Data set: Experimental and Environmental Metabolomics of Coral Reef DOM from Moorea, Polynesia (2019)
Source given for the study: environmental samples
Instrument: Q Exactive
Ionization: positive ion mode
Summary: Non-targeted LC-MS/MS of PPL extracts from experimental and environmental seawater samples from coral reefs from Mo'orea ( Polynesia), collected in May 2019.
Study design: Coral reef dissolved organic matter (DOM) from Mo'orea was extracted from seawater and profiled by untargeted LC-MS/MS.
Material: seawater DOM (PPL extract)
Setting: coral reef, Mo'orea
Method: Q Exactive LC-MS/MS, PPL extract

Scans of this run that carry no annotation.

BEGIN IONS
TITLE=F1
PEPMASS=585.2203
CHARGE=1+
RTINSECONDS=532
111.0442 2
129.0547 1
147.0329 2
185.0118 2
203.0228 6
221.0335 1
257.0698 20
275.0804 23
367.1061 1
385.1173 28
439.1646 2
457.1749 17
585.2248 100
END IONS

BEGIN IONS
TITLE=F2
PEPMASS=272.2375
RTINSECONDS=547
104.0707 18
272.2375 100
END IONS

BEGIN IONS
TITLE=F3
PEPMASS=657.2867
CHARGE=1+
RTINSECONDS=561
111.0440 1
129.0546 1
147.0327 1
165.0433 1
185.0120 1
203.0228 2
221.0344 1
239.0590 1
257.0698 13
275.0804 12
323.1175 1
329.1275 2
367.1037 1
385.1172 11
439.1638 3
457.1746 6
585.2228 7
657.2861 100
END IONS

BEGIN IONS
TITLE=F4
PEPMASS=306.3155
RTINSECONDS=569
145.1223 100
289.2375 6
306.3155 71
END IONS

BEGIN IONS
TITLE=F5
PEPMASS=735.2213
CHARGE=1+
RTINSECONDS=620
85.0649 4
369.1521 5
441.2097 100
607.3094 48
735.2224 13
END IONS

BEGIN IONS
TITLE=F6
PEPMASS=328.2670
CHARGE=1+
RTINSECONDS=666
81.0701 94
83.0857 46
93.0699 23
95.0856 99
97.1012 36
107.0856 23
109.1012 61
119.0856 29
121.1013 30
123.1168 41
133.1012 41
135.1169 26
147.1169 32
149.1328 19
161.1325 28
163.1483 19
165.1642 20
179.1795 21
245.2265 100
263.2372 99
280.2637 71
328.2638 71
END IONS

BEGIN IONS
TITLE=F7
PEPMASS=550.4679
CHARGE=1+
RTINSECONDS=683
97.1003 5
145.1223 100
334.1232 6
END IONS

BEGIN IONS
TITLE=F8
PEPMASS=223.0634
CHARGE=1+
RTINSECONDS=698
91.8881 5
123.0807 5
149.0232 12
163.1116 6
177.1139 8
187.1514 5
191.0003 6
199.9426 5
205.1235 6
209.0124 12
223.0635 100
END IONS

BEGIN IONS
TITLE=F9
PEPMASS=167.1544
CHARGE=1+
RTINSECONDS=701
125.0823 100
167.1544 94
END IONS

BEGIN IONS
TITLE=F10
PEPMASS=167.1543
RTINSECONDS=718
125.0823 100
167.1544 48
END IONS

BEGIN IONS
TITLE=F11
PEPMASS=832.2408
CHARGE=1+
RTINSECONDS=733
91.0574 57
149.0452 23
167.0557 34
221.0853 24
225.0430 27
227.0230 9
239.0952 44
268.9798 9
281.0533 10
283.0310 6
285.0098 44
299.0618 91
299.0931 6
303.0215 5
344.9763 16
355.0706 100
359.0272 31
373.0815 13
415.0382 9
418.9982 9
429.0915 6
END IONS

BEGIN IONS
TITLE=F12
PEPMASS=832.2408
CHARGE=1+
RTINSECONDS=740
91.0574 58
114.0737 4
149.0450 18
167.0554 32
221.0847 24
225.0424 19
239.0951 54
268.9785 15
281.0521 12
283.0301 7
285.0102 38
295.1048 5
299.0616 95
303.0201 7
344.9766 10
355.0297 7
355.0704 100
359.0280 29
373.0816 10
415.0363 9
418.9940 7
429.0901 5
END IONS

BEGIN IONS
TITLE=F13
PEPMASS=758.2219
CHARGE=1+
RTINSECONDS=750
91.0575 34
149.0451 25
167.0556 30
221.0845 11
225.0430 21
239.0952 21
281.0510 15
283.0302 6
285.0105 10
299.0620 100
341.0171 4
342.9977 5
344.9769 15
355.0699 10
359.0289 32
415.0372 12
429.0891 9
503.1075 4
END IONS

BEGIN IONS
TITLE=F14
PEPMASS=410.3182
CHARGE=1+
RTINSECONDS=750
247.8747 4
283.1692 18
325.8357 4
339.2322 100
354.2551 73
369.1505 5
395.2945 80
410.3192 91
END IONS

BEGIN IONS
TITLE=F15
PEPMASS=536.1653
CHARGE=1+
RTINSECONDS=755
91.0575 13
149.0450 21
167.0556 26
223.0636 4
225.0432 5
239.0952 7
281.0513 17
283.0305 8
299.0620 100
344.9769 15
359.0286 9
415.0372 11
END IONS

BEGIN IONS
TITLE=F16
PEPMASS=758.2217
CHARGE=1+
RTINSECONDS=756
91.0575 34
149.0450 24
167.0556 31
221.0847 11
225.0431 20
227.0227 5
239.0952 25
281.0512 17
283.0304 6
285.0098 9
299.0620 100
341.0183 4
344.9768 15
355.0702 13
359.0288 36
415.0374 12
429.0888 10
503.1069 5
END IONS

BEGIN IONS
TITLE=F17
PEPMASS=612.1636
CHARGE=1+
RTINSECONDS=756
91.0574 12
223.0639 30
225.0431 28
227.0220 7
281.0515 17
283.0305 5
285.0101 15
297.0827 14
299.0620 100
355.0704 46
373.0809 5
END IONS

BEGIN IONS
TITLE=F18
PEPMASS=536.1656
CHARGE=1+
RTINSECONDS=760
91.0574 12
149.0450 21
167.0555 25
221.0845 4
223.0638 4
225.0431 5
239.0951 7
281.0512 17
283.0305 6
299.0619 100
344.9767 15
359.0288 9
415.0370 13
END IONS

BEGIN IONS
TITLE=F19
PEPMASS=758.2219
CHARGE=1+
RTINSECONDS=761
91.0574 38
149.0449 26
167.0555 33
221.0845 13
225.0430 22
227.0223 4
239.0950 24
281.0511 17
283.0304 7
285.0097 10
299.0618 100
341.0180 4
344.9767 15
355.0701 13
359.0286 35
415.0368 11
429.0887 11
503.1073 5
END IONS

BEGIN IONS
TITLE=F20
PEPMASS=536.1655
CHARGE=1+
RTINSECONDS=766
91.0575 12
149.0451 21
167.0556 27
221.0856 4
223.0643 4
225.0433 6
239.0949 9
281.0514 20
283.0310 7
299.0620 100
344.9766 16
359.0284 10
415.0377 11
END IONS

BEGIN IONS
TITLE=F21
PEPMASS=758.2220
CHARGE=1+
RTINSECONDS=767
91.0574 31
149.0450 23
167.0555 30
221.0846 13
225.0431 20
227.0220 4
239.0952 24
281.0512 17
283.0309 5
285.0096 9
299.0620 100
341.0187 5
344.9767 14
355.0702 13
359.0288 38
415.0372 14
429.0886 11
503.1072 5
END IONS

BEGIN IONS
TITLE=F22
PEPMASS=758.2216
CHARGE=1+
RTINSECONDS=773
91.0575 29
149.0450 24
167.0557 30
221.0843 11
225.0432 21
239.0953 22
281.0513 14
283.0305 7
285.0099 8
299.0621 100
341.0191 4
344.9767 13
355.0698 12
359.0289 36
415.0375 12
429.0903 9
503.1098 5
END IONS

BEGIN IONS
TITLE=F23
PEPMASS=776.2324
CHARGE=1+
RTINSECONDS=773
91.0574 65
149.0450 20
167.0555 25
223.0638 33
225.0431 28
227.0226 6
239.0950 6
268.9786 15
281.0511 16
283.0306 6
285.0098 57
297.0826 7
299.0620 85
303.0206 9
341.0177 8
355.0701 100
359.0287 61
371.1014 25
373.0805 11
415.0368 5
429.0890 24
445.1207 5
END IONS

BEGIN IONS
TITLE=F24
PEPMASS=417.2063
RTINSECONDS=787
84.9600 4
129.0550 6
192.9104 5
220.9057 4
248.9006 13
266.9115 5
371.1734 4
389.1847 100
394.1920 6
412.2003 28
END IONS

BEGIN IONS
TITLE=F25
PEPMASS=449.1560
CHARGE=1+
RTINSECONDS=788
105.0701 4
176.9997 4
281.0992 5
355.0675 6
363.0716 7
365.0879 5
381.0825 14
383.0979 42
385.1134 24
403.1242 100
408.1292 13
421.1348 66
426.1402 59
444.1509 12
END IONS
